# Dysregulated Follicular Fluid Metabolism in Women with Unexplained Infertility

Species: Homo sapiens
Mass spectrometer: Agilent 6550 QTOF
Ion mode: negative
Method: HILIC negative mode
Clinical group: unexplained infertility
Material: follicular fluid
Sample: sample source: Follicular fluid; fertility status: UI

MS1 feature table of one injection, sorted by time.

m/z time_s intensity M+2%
318.9926 655 7.8e2 -
387.0267 655 6.3e2 -
364.9983 655 5.7e2 -
176.9981 656 9.6e2 -
355.0063 656 9.1e2 -
645.2417 656 6.5e2 -
654.2741 656 5.6e2 -
377.0094 656 5.4e2 -
144.0454 656 4.9e2 -
201.8348 656 3.4e2 -
294.9834 657 9.8e2 -
194.9882 657 9.5e2 -
302.9866 657 8.1e2 -
320.9928 657 7.0e2 -
214.0002 657 4.8e2 -
431.2285 657 4.4e2 -
233.0202 657 3.9e2 -
294.9936 659 1.1e3 -
182.9888 659 8.6e2 -
238.9969 659 6.9e2 -
392.2885 659 5.4e2 -
335.0363 659 5.0e2 -
215.0546 659 4.1e2 -
409.0054 659 3.5e2 -
100.0121 659 2.9e2 -
262.9910 660 1.1e3 -
264.9893 660 8.4e2 -
336.9878 660 8.0e2 -
371.0040 660 6.7e2 -
161.0047 660 4.8e2 -
134.0373 660 4.4e2 -
270.9835 663 1.1e3 -
356.9985 663 6.6e2 -
337.0295 663 5.3e2 -
347.0306 663 4.5e2 -
251.1300 663 3.8e2 -
177.0196 665 1.1e3 -
196.9859 665 9.6e2 -
206.9899 665 8.7e2 -
316.9994 665 8.3e2 -
391.0027 665 7.9e2 -
385.0014 665 5.9e2 -
421.1556 665 4.1e2 -
251.0928 665 3.9e2 -
115.0381 665 3.7e2 -
335.9288 665 3.0e2 -
138.8602 665 2.7e2 -
306.9983 666 1.1e3 -
252.9929 666 1.0e3 -
321.0190 666 7.8e2 -
365.0044 666 6.9e2 -
326.0299 666 6.6e2 -
179.8393 666 6.2e2 -
282.0373 666 5.7e2 -
217.9933 666 4.7e2 -
114.9947 666 4.7e2 -
442.9974 666 3.0e2 -
186.9943 667 1.0e3 -
158.8439 667 9.1e2 -
173.0030 667 9.0e2 -
331.0020 667 7.7e2 -
313.0045 667 7.3e2 -
135.0454 667 4.9e2 -
445.0146 667 4.9e2 -
148.9861 667 3.6e2 -
250.9976 668 1.1e3 -
315.0066 668 8.9e2 -
278.9877 668 7.5e2 -
341.2342 668 4.0e2 -
127.0385 668 3.3e2 -
218.9874 669 8.9e2 -
222.8414 669 6.0e2 -
175.8299 669 5.9e2 -
159.0299 669 5.9e2 -
437.2906 669 4.7e2 -
104.9929 669 4.6e2 -
433.0010 669 4.5e2 -
217.0295 669 4.4e2 -
395.0008 669 4.1e2 -
429.0311 669 3.4e2 -
326.9909 671 1.1e3 -
260.0224 671 7.7e2 -
335.0070 671 5.9e2 -
253.8265 671 5.8e2 -
257.9239 671 4.1e2 -
156.9933 671 3.9e2 -
425.0077 671 3.7e2 -
206.9954 672 1.0e3 -
194.9059 672 9.3e2 -
189.0010 672 8.6e2 -
128.0338 672 5.4e2 -
153.0190 672 5.3e2 -
238.0510 672 5.1e2 -
165.0187 672 4.1e2 -
231.9305 672 3.7e2 -
185.1171 673 9.6e2 -
296.9994 673 9.2e2 -
316.9920 673 8.5e2 -
272.9969 673 8.0e2 -
161.8421 673 6.1e2 -
115.0033 673 5.7e2 -
419.0014 673 5.3e2 -
478.2947 673 3.4e2 -
433.0667 673 3.2e2 -
128.9980 676 1.1e3 -
408.9932 676 4.5e2 -
119.0497 676 4.4e2 -
493.2456 676 4.1e2 -
421.1538 676 3.9e2 -
114.9883 676 3.4e2 -
318.9939 677 1.1e3 -
174.9994 677 9.7e2 -
334.9977 677 8.3e2 -
538.3156 677 6.9e2 -
312.9989 677 6.8e2 -
120.9903 677 5.8e2 -
269.1761 677 5.5e2 -
297.1537 677 4.1e2 -
102.9996 677 3.5e2 -
346.2107 677 3.4e2 -
176.9979 678 1.0e3 -
209.0033 678 9.9e2 -
345.0887 678 7.5e2 -
238.9925 678 6.8e2 -
200.9974 678 5.7e2 -
185.0034 678 4.7e2 -
211.0195 678 3.9e2 -
131.0353 678 3.4e2 -
531.2299 678 2.8e2 -
271.2290 679 3.7e2 -
453.0108 679 3.3e2 -
336.9945 680 9.6e2 -
338.9965 680 6.7e2 -
177.9031 680 3.7e2 -
321.0052 681 1.0e3 -
212.9951 681 9.9e2 -
274.9897 681 9.7e2 -
383.0079 681 6.7e2 -
330.9214 681 5.9e2 -
266.1015 681 4.0e2 -
257.0713 681 3.9e2 -
115.9200 683 9.7e2 -
285.0399 683 8.4e2 -
418.0728 683 7.9e2 -
644.2463 683 7.1e2 -
342.9884 683 6.2e2 -
363.0073 683 6.1e2 -
137.8916 683 5.2e2 -
261.8142 683 4.7e2 -
156.9972 683 4.5e2 -
435.0777 683 3.4e2 -
482.1579 683 3.3e2 -
300.9982 684 1.0e3 -
317.0081 684 1.0e3 -
328.9972 684 7.2e2 -
349.1115 684 6.7e2 -
526.1517 684 5.3e2 -
248.0424 684 5.2e2 -
531.2256 684 3.2e2 -
335.0373 685 6.1e2 -
371.0421 685 4.6e2 -
385.1700 685 4.6e2 -
249.9754 685 4.4e2 -
122.0251 685 3.7e2 -
139.0023 687 6.2e2 -
165.0552 687 6.1e2 -
223.0227 687 5.0e2 -
385.0310 687 4.7e2 -
562.1270 687 3.3e2 -
218.9880 688 1.0e3 -
254.0461 688 7.1e2 -
297.2436 688 6.7e2 -
245.0927 688 6.4e2 -
405.0095 688 6.1e2 -
281.1756 688 5.4e2 -
266.1486 688 5.0e2 -
196.9854 689 9.7e2 -
138.8603 689 6.2e2 -
381.0242 689 5.2e2 -
318.1014 689 2.6e2 -
209.0810 690 1.0e3 -
154.8677 690 6.1e2 -
146.0237 690 5.9e2 -
161.0053 690 5.4e2 -
380.9912 690 5.3e2 -
330.9168 690 4.0e2 -
144.0462 690 3.6e2 -
219.0048 691 9.4e2 -
217.8496 691 8.1e2 -
145.0112 691 7.8e2 -
175.8294 691 3.5e2 -
118.9941 694 5.3e2 -
347.0905 694 4.4e2 -
425.0196 694 3.7e2 -
161.0448 696 7.1e2 -
282.0397 696 6.9e2 -
267.0081 698 1.1e3 -
250.9941 698 1.1e3 -
292.9854 698 9.7e2 -
363.0065 698 7.7e2 -
102.9982 698 3.2e2 -
304.9946 699 1.1e3 -
210.9759 699 1.1e3 -
345.0030 699 9.5e2 -
301.0532 699 9.5e2 -
210.9980 699 8.5e2 -
386.9967 699 7.5e2 -
200.8043 699 5.5e2 -
150.0219 699 4.7e2 -
465.0053 699 3.3e2 -
295.2258 699 2.8e2 -
351.0027 700 1.1e3 -
206.9975 700 9.6e2 -
285.0405 700 7.2e2 -
376.9903 700 6.5e2 -
123.0081 700 6.2e2 -
176.0435 700 5.9e2 -
435.0857 700 5.3e2 -
395.0161 700 4.9e2 -
464.0052 700 4.8e2 -
198.9550 700 4.8e2 -
419.0782 700 2.5e2 -
177.0168 701 1.0e3 -
215.0326 701 9.6e2 -
399.0061 701 6.0e2 -
274.0513 701 5.0e2 -
399.2203 701 4.8e2 -
309.1033 701 4.8e2 -
463.3037 701 3.5e2 -
326.0275 702 1.0e3 -
361.0101 702 7.5e2 -
183.1384 702 7.3e2 -
554.3021 702 7.1e2 -
101.0236 702 6.7e2 -
209.0834 702 6.6e2 -
161.0015 702 5.3e2 -
260.9925 703 1.1e3 -
266.1057 703 3.4e2 -
462.1767 703 3.2e2 -
278.9910 704 1.1e3 -
289.0007 704 9.8e2 -
152.9932 704 9.3e2 -
187.1330 704 5.9e2 -
135.0038 704 4.6e2 -
261.8135 704 4.2e2 -
227.1302 704 4.0e2 -
241.0100 707 8.6e2 -
383.1997 707 5.7e2 -
413.0203 707 5.5e2 -
164.0008 707 3.0e2 -
234.9941 709 1.1e3 -
315.0036 709 9.5e2 -
190.0148 709 7.0e2 -
176.0391 709 5.3e2 -
437.0101 709 4.2e2 -
389.0796 709 3.8e2 -
177.9045 709 3.7e2 -
467.0159 709 3.4e2 -
363.0018 710 8.1e2 -
132.8993 710 5.8e2 -
245.0954 710 5.7e2 -
612.3298 710 5.5e2 -
257.1722 710 5.2e2 -
254.0413 710 5.0e2 -
193.0529 710 4.9e2 -
347.0906 710 4.8e2 -
342.0076 710 4.4e2 -
109.0310 710 4.1e2 -
271.2284 710 3.9e2 -
346.0900 710 3.9e2 -
292.0127 710 3.6e2 -
331.0044 711 1.0e3 -
329.0045 711 1.0e3 -
157.8625 711 8.2e2 -
104.9960 711 5.8e2 -
144.0456 711 5.5e2 -
467.3710 711 4.2e2 -
329.0930 711 3.8e2 -
384.1555 711 3.5e2 -
243.9871 711 3.5e2 -
159.0292 712 6.7e2 -
217.8475 712 4.9e2 -
435.0819 712 3.9e2 -
309.1723 713 8.1e2 -
528.3070 713 8.1e2 -
335.0342 713 6.2e2 -
421.0041 713 5.2e2 -
476.2784 713 4.4e2 -
163.8390 713 4.4e2 -
407.2780 713 3.7e2 -
173.0036 714 8.6e2 -
118.0293 715 1.1e3 -
215.0546 715 1.1e3 -
158.8457 715 1.0e3 -
127.0027 715 7.9e2 -
185.0037 715 7.7e2 -
283.2637 715 7.7e2 -
387.0273 715 5.7e2 -
234.0020 715 4.3e2 -
379.0044 716 7.8e2 -
110.9744 716 7.5e2 -
435.0116 716 6.5e2 -
464.0034 716 4.4e2 -
278.9860 719 1.1e3 -
371.0034 719 1.0e3 -
142.0866 719 7.9e2 -
104.9938 719 6.7e2 -
393.0096 719 6.7e2 -
222.8404 719 6.1e2 -
451.0141 719 5.8e2 -
349.1122 719 5.3e2 -
156.8656 719 3.9e2 -
244.1175 721 9.9e2 -
300.0143 721 6.0e2 -
261.8103 721 3.9e2 -
373.9047 721 3.2e2 -
335.9306 721 3.1e2 -
200.9973 722 8.7e2 -
377.0128 722 7.0e2 -
608.3183 722 4.8e2 -
429.0357 722 4.8e2 -
465.0076 722 4.7e2 -
416.1307 722 4.2e2 -
134.9900 722 3.9e2 -
467.0260 722 3.8e2 -
437.3267 722 3.7e2 -
167.0201 723 8.8e2 -
245.0902 723 4.5e2 -
379.0085 724 9.1e2 -
256.8222 724 5.8e2 -
537.3311 724 4.6e2 -
503.0161 724 3.2e2 -
366.9989 725 1.1e3 -
353.0075 725 1.1e3 -
236.0934 725 9.6e2 -
194.9050 725 9.1e2 -
427.0057 725 7.7e2 -
452.2771 725 5.3e2 -
177.0179 726 1.1e3 -
185.0007 726 1.0e3 -
153.0180 726 8.4e2 -
421.0092 726 8.4e2 -
115.0395 726 6.6e2 -
123.0077 726 6.5e2 -
156.9917 726 5.9e2 -
159.0177 726 5.6e2 -
238.9911 727 1.1e3 -
295.0764 727 5.9e2 -
277.0819 727 4.5e2 -
591.3507 727 4.0e2 -
380.9967 728 1.1e3 -
415.0131 728 9.7e2 -
205.9932 728 5.5e2 -
261.8136 728 4.2e2 -
104.9959 730 1.1e3 -
413.0128 730 9.8e2 -
404.9992 730 9.4e2 -
198.8071 730 9.2e2 -
393.0094 730 7.6e2 -
407.0047 730 7.2e2 -
171.0197 730 7.0e2 -
425.0174 730 6.9e2 -
431.0040 730 6.2e2 -
449.0103 730 6.0e2 -
193.0527 730 4.9e2 -
243.9917 730 4.6e2 -
326.0289 732 1.1e3 -
374.0865 732 7.4e2 -
236.0909 732 6.9e2 -
411.0061 732 6.4e2 -
139.0015 732 5.8e2 -
188.0010 732 4.9e2 -
590.3447 735 8.6e2 -
137.0234 735 8.0e2 -
200.8066 735 5.1e2 -
493.0104 735 4.8e2 -
173.0037 738 1.1e3 -
352.9931 738 1.0e3 -
389.0001 738 9.0e2 -
419.0041 738 8.3e2 -
463.3426 738 8.2e2 -
463.3062 738 8.1e2 -
433.0157 738 7.9e2 -
445.3317 738 7.8e2 -
307.1909 738 6.7e2 -
482.3157 738 4.9e2 -
506.3248 739 1.1e3 -
161.0443 739 1.0e3 -
387.0016 739 9.6e2 -
397.0108 739 9.3e2 -
378.9993 739 8.9e2 -
159.0288 739 8.3e2 -
326.0642 739 7.3e2 -
177.0395 742 1.1e3 -
115.0387 742 1.0e3 -
115.0015 742 7.9e2 -
595.2899 742 7.5e2 -
135.0064 742 7.4e2 -
130.0524 742 6.5e2 -
102.9994 742 5.4e2 -
